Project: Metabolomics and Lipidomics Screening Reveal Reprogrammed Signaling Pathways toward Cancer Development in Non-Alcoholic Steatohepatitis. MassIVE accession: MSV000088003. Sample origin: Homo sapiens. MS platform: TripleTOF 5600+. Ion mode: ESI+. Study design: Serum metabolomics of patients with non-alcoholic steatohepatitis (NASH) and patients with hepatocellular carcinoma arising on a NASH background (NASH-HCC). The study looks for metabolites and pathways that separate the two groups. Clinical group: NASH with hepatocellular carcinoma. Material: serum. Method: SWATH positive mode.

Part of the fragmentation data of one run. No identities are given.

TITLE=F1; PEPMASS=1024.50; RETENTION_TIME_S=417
mz | RelativeIntensity [%]
1011.569 | 100
1000.669 | 82
285.099 | 80
1013.577 | 50
1010.357 | 44
1017.906 | 39
916.368 | 37
1016.576 | 36
1016.497 | 33
1006.736 | 33
1002.457 | 28
1006.433 | 25
206.987 | 22
1019.554 | 22
1015.385 | 22
1015.547 | 22
1014.323 | 22
1013.433 | 22

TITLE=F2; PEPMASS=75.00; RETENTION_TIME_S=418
mz | RelativeIntensity [%]
59.050 | 100
61.041 | 21
53.003 | 15
69.046 | 13
60.082 | 12
60.047 | 8
58.064 | 8
73.066 | 7
55.054 | 6
72.084 | 6
53.036 | 4

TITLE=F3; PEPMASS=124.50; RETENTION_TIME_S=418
mz | RelativeIntensity [%]
118.086 | 100
58.066 | 55
114.091 | 25
91.054 | 22
59.050 | 21
65.039 | 18
117.059 | 16
59.072 | 14
73.065 | 12
121.029 | 12
72.081 | 11
55.054 | 10
69.069 | 10
84.082 | 9
115.057 | 8
77.040 | 8
70.066 | 8
108.080 | 7

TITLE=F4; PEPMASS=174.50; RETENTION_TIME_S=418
mz | RelativeIntensity [%]
146.062 | 100
118.066 | 90
143.074 | 46
144.082 | 44
115.055 | 34
117.059 | 25
142.067 | 21
170.062 | 20
149.025 | 20
91.055 | 19
147.063 | 18
162.114 | 16
119.070 | 12
120.082 | 11
145.092 | 9
116.059 | 8
135.046 | 8
72.045 | 7

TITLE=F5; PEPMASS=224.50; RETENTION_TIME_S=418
mz | RelativeIntensity [%]
146.059 | 100
188.069 | 65
144.080 | 36
118.064 | 36
189.073 | 28
60.081 | 28
170.060 | 20
147.062 | 19
143.072 | 19
117.064 | 10
115.053 | 9
142.065 | 9
119.068 | 8
145.085 | 6

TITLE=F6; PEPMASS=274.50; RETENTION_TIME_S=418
mz | RelativeIntensity [%]
149.021 | 100
226.024 | 26
269.123 | 23
210.051 | 21
182.056 | 11
150.025 | 11
205.085 | 8
198.030 | 7
120.080 | 6
227.030 | 5
225.125 | 4

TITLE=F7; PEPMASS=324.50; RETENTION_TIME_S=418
mz | RelativeIntensity [%]
133.086 | 100
89.060 | 69
177.112 | 47
188.071 | 37
247.144 | 36
283.175 | 18
146.060 | 16
221.137 | 15
239.150 | 13
134.089 | 9
248.148 | 7
309.190 | 6
189.073 | 6
321.132 | 5
195.124 | 5
178.115 | 5
87.044 | 4
144.079 | 4

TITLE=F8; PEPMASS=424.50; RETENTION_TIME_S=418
mz | RelativeIntensity [%]
405.151 | 100
404.220 | 67
285.099 | 55
420.185 | 44
407.158 | 43
401.235 | 43
351.200 | 36
409.201 | 35
133.085 | 31
403.157 | 29
421.174 | 29
295.104 | 24
87.043 | 24
247.143 | 23
269.123 | 23
386.195 | 20
210.050 | 20
221.084 | 19

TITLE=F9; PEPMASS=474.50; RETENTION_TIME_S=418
mz | RelativeIntensity [%]
247.145 | 100
188.073 | 58
445.119 | 41
341.019 | 36
429.088 | 30
342.020 | 18
453.174 | 17
269.126 | 16
446.123 | 15
147.065 | 15
248.149 | 15
221.085 | 14
465.180 | 12
369.122 | 12
447.116 | 11
285.099 | 11
463.144 | 11
295.110 | 11

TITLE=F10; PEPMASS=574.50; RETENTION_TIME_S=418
mz | RelativeIntensity [%]
555.223 | 100
561.261 | 91
559.264 | 60
572.349 | 59
569.233 | 54
269.128 | 36
556.250 | 36
285.100 | 36
560.291 | 32
557.233 | 30
505.310 | 29
571.225 | 28
553.237 | 27
562.275 | 24
565.286 | 22
515.261 | 22
559.317 | 21
558.251 | 21

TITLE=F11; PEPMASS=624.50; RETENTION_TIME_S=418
mz | RelativeIntensity [%]
616.365 | 100
610.181 | 44
617.367 | 36
611.187 | 32
355.066 | 32
614.361 | 17
612.183 | 14
614.187 | 12
269.126 | 11
221.081 | 10
618.377 | 10
612.330 | 9
598.361 | 9
613.191 | 9
285.097 | 9
601.251 | 9
356.068 | 9
531.313 | 7

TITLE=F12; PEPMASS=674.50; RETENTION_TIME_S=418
mz | RelativeIntensity [%]
656.356 | 100
654.331 | 78
672.328 | 61
655.326 | 38
657.360 | 36
670.317 | 36
616.365 | 18
269.127 | 17
658.340 | 16
285.098 | 15
671.353 | 13
653.352 | 11
429.087 | 10
668.337 | 10
515.258 | 8
617.371 | 8
663.380 | 8
661.278 | 8
